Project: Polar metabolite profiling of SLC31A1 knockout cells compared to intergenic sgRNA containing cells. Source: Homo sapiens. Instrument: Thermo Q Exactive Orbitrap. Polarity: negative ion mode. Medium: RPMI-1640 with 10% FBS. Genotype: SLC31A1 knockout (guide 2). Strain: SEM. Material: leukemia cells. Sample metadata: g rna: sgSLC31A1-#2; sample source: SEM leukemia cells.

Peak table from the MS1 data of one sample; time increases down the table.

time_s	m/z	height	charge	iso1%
1083	246.942	4.3e5	-	-
1083	864.723	2.9e5	-	-
1083	931.697	2.8e5	-	-
1083	162.905	2.7e5	-	-
1083	560.317	2.4e5	-	-
1083	269.958	2.2e5	-	-
1083	416.947	2.2e5	-	-
1083	162.951	2.0e5	-	-
1083	739.762	1.9e5	-	-
1083	754.422	1.7e5	-	-
1083	150.962	1.2e5	-	-
1083	122.931	1.2e5	-	-
1083	719.099	1.1e5	-	-
1083	242.945	1.1e5	-	-
1083	206.945	9.2e4	-	-
1085	453.850	9.1e5	1	11
1085	526.828	5.2e5	-	-
1085	162.966	5.2e5	-	-
1085	666.282	4.4e5	2	48
1085	897.709	4.3e5	-	-
1085	758.758	4.2e5	-	-
1085	789.408	4.1e5	-	-
1085	228.941	3.9e5	-	-
1085	256.927	2.9e5	-	-
1085	188.930	2.4e5	-	-
1085	372.894	2.1e5	-	-
1085	383.889	2.0e5	-	-
1085	420.864	2.0e5	-	-
1085	845.229	1.9e5	-	-
1085	454.351	1.7e5	2	57
1085	522.863	1.5e5	-	-
1085	438.865	1.4e5	-	-
1085	240.950	1.3e5	-	-
1085	79.865	1.3e5	-	-
1085	103.413	8.8e4	-	-
1085	83.726	8.7e4	-	-
1086	579.811	1.1e6	-	-
1086	368.384	8.8e5	2	70
1086	270.942	8.7e5	-	-
1086	484.850	7.2e5	-	-
1086	376.907	6.0e5	-	-
1086	877.712	5.4e5	-	-
1086	754.088	3.8e5	-	-
1086	683.443	3.4e5	-	-
1086	482.871	3.3e5	-	-
1086	633.297	2.8e5	2	67
1086	970.688	2.7e5	-	-
1086	983.678	2.6e5	-	-
1086	309.951	2.6e5	-	-
1086	480.853	2.5e5	-	-
1086	449.860	2.4e5	-	-
1086	402.884	2.1e5	-	-
1086	91.639	2.1e5	-	-
1086	438.929	2.1e5	-	-
1086	489.853	1.6e5	-	-
1086	760.758	1.6e5	-	-
1086	182.989	1.5e5	-	-
1086	225.969	1.5e5	-	-
1086	590.815	1.4e5	-	-
1086	412.886	1.1e5	-	-
1086	91.638	1.0e5	-	-
1086	588.836	1.0e5	-	-
1087	314.900	1.3e6	2	20
1087	771.748	1.1e6	1	19
1087	204.971	1.0e6	-	-
1087	171.960	7.3e5	-	-
1087	82.975	6.3e5	-	-
1087	343.897	5.0e5	-	-
1087	295.405	4.5e5	-	-
1087	190.955	3.6e5	-	-
1087	237.932	3.4e5	-	-
1087	739.261	3.3e5	-	-
1087	134.973	2.5e5	-	-
1087	580.313	2.3e5	-	-
1087	792.245	2.2e5	-	-
1087	950.693	2.1e5	-	-
1087	825.231	1.9e5	-	-
1087	478.857	1.9e5	-	-
1087	163.994	1.7e5	-	-
1087	246.930	1.5e5	-	-
1087	82.973	1.3e5	-	-
1087	468.855	1.1e5	-	-
1087	683.778	1.1e5	-	-
1087	100.219	9.2e4	-	-
1088	652.791	1.2e6	1	12
1088	277.925	1.1e6	-	-
1088	348.388	1.1e6	2	50
1088	401.370	1.0e6	-	-
1088	310.935	7.6e5	-	-
1088	791.744	7.5e5	-	-
1088	719.266	3.6e5	2	101
1088	767.418	3.4e5	-	-
1088	686.280	3.2e5	-	-
1088	362.891	2.4e5	-	-
1088	156.955	2.1e5	-	-
1088	895.373	1.9e5	-	-
1088	696.776	1.9e5	-	-
1088	211.953	1.8e5	-	-
1088	244.963	1.6e5	-	-
1088	389.877	1.6e5	-	-
1088	384.876	1.5e5	-	-
1088	803.073	1.3e5	-	-
1088	931.194	1.3e5	-	-
1088	400.655	9.1e4	-	-
1088	222.927	8.9e4	-	-
1089	144.975	1.3e6	-	-
1089	162.953	5.8e5	-	-
1089	908.711	5.7e5	-	-
1089	228.920	4.6e5	-	-
1089	732.094	3.5e5	-	-
1089	613.301	3.2e5	-	-
1089	707.773	2.5e5	-	-
1089	378.886	2.4e5	-	-
1089	122.963	2.3e5	-	-
1089	124.972	2.3e5	-	-
1089	772.250	2.1e5	2	96
1089	228.840	2.0e5	-	-
1089	180.926	1.6e5	-	-
1089	260.952	1.5e5	-	-
1089	932.699	1.2e5	-	-
1089	207.953	1.1e5	-	-
1090	296.919	2.1e5	-	-
1090	163.017	2.1e5	-	-
1090	789.743	2.0e5	-	-
1090	227.966	1.2e5	-	-
1090	356.904	1.1e5	-	-
1090	286.890	1.1e5	-	-
1090	336.890	8.5e4	-	-
1091	266.929	2.9e5	-	-
1091	185.976	2.5e5	-	-
1091	203.987	2.0e5	-	-
1091	306.922	1.9e5	-	-
1091	372.957	1.7e5	-	-
1091	866.721	1.2e5	-	-
1093	270.928	3.9e5	-	-
1093	873.383	2.5e5	-	-
1093	122.963	1.8e5	-	-
1093	838.397	1.7e5	-	-
1093	732.429	1.1e5	-	-
1093	173.957	1.1e5	-	-
1094	101.989	1.3e5	-	-
1094	134.985	8.7e4	-	-
1095	259.984	1.9e5	-	-
1095	951.195	9.4e4	-	-
1096	813.736	9.1e4	-	-
1098	724.089	8.5e4	-	-
1100	138.941	4.4e5	-	-
1100	832.716	1.4e5	-	-
1101	200.957	1.6e5	-	-
1101	808.064	1.5e5	-	-
1101	852.715	1.3e5	-	-
1101	885.699	9.2e4	-	-
1102	673.770	2.9e5	1	19
1102	726.751	2.5e5	-	-
1102	620.786	2.2e5	-	-
1102	640.782	2.2e5	1	18
1102	693.765	2.0e5	1	25
1102	779.735	1.9e5	-	-
1102	746.746	1.8e5	-	-
1102	799.731	1.5e5	-	-
1102	567.802	1.1e5	-	-
1103	408.855	3.9e5	1	13
1103	628.773	3.4e5	-	-
1103	734.737	3.3e5	-	-
1103	840.706	2.8e5	-	-
1103	375.869	2.3e5	-	-
1103	946.671	1.7e5	-	-
1103	284.898	1.6e5	-	-
1103	701.752	1.3e5	-	-
1103	754.735	1.3e5	-	-
1103	587.798	1.1e5	-	-
1103	461.837	1.0e5	-	-
1103	807.718	9.0e4	-	-
1103	116.928	8.7e4	-	-
1104	350.870	1.1e6	1	4
1104	416.842	1.1e6	1	7
1104	456.834	4.9e5	1	6
1104	522.805	3.5e5	-	-
1104	355.873	3.2e5	1	9
1104	562.800	2.0e5	-	-
1104	681.757	1.8e5	-	-
1104	648.768	1.5e5	-	-
1104	595.785	9.4e4	-	-
1104	288.896	8.4e4	-	-
1104	815.704	8.3e4	-	-
1105	95.986	7.9e5	-	-
1105	856.680	1.5e5	-	-
1105	750.714	1.4e5	-	-
1105	363.860	1.4e5	-	-
1105	656.755	1.1e5	-	-
1105	742.724	1.1e5	-	-
1105	383.856	1.0e5	-	-
1105	636.760	1.0e5	-	-
1105	689.743	9.7e4	-	-
1107	472.808	3.1e5	-	-
1107	644.747	2.1e5	-	-
1107	538.779	2.0e5	-	-
1107	766.688	1.2e5	-	-
1107	578.774	1.2e5	-	-
1107	872.654	9.1e4	-	-
1107	697.730	8.7e4	-	-
1108	432.816	5.9e5	-	-
1108	366.844	5.6e5	1	4
1108	424.829	1.7e5	-	-
1108	660.720	1.4e5	-	-
1108	594.747	9.1e4	-	-
1109	182.931	9.7e5	1	3
1109	326.852	8.6e5	1	5
1109	140.978	6.1e5	-	-
1109	156.952	2.8e5	-	-
1109	554.755	1.9e5	-	-
1109	782.662	1.1e5	-	-
1109	440.803	8.4e4	1	32
1110	448.790	4.5e5	1	10
1110	200.942	2.5e5	-	-
1110	488.782	2.3e5	-	-
1110	676.696	1.0e5	-	-
1111	260.880	1.4e6	1	3
1111	570.729	1.6e5	-	-
1111	161.958	1.2e5	-	-
1111	692.670	9.1e4	-	-
1111	304.870	9.0e4	-	-
1113	382.818	4.7e5	-	-
1113	464.764	4.0e5	1	8
1114	194.908	3.7e5	-	-
1114	80.965	3.0e5	-	-
1114	504.756	1.7e5	-	-
1114	119.002	1.4e5	-	-
1114	708.644	8.7e4	1	36
1114	384.816	8.4e4	-	-
1115	342.826	7.3e5	1	5
1115	398.792	4.0e5	-	-
1115	586.703	1.1e5	-	-
1115	74.968	1.0e5	-	-
1116	72.970	1.4e6	-	-
1116	276.854	1.0e6	1	3
1116	198.905	7.7e5	-	-
1116	358.800	5.6e5	1	5
1116	135.030	3.9e5	-	-
1116	97.984	1.7e5	-	-
1116	400.790	1.2e5	-	-
1116	216.916	8.7e4	-	-
1117	154.916	6.2e5	-	-
1117	480.737	3.0e5	1	8
1117	320.844	1.4e5	-	-
1117	141.974	1.2e5	-	-
1117	336.818	1.0e5	-	-
1117	580.695	8.3e4	-	-
1119	292.828	3.3e5	-	-
1119	414.766	2.5e5	-	-
1119	520.730	1.5e5	-	-
1119	200.903	1.2e5	-	-
1119	602.676	1.1e5	-	-
1119	156.913	9.5e4	-	-
1120	496.711	1.7e5	-	-
1120	162.948	1.4e5	-	-
1120	536.703	9.7e4	-	-
1120	294.826	9.7e4	-	-
1121	374.774	1.5e5	-	-
1122	156.908	2.2e5	-	-
1137	96.977	2.1e5	-	-
1137	432.816	2.0e5	1	7
1142	310.878	3.0e5	-	-
1142	80.965	2.4e5	-	-
1143	416.842	1.2e5	-	-
1144	350.871	1.9e5	-	-
1150	135.030	3.9e5	-	-
1152	105.019	3.3e5	1	4
1158	80.965	2.4e5	-	-
1162	94.993	5.2e5	-	-
1166	96.977	2.0e5	-	-
1169	135.030	4.2e5	-	-
1171	105.019	3.3e5	-	-
1177	135.030	4.2e5	-	-
1179	94.993	5.9e5	-	-
1193	135.030	4.5e5	-	-
1196	105.019	3.1e5	-	-
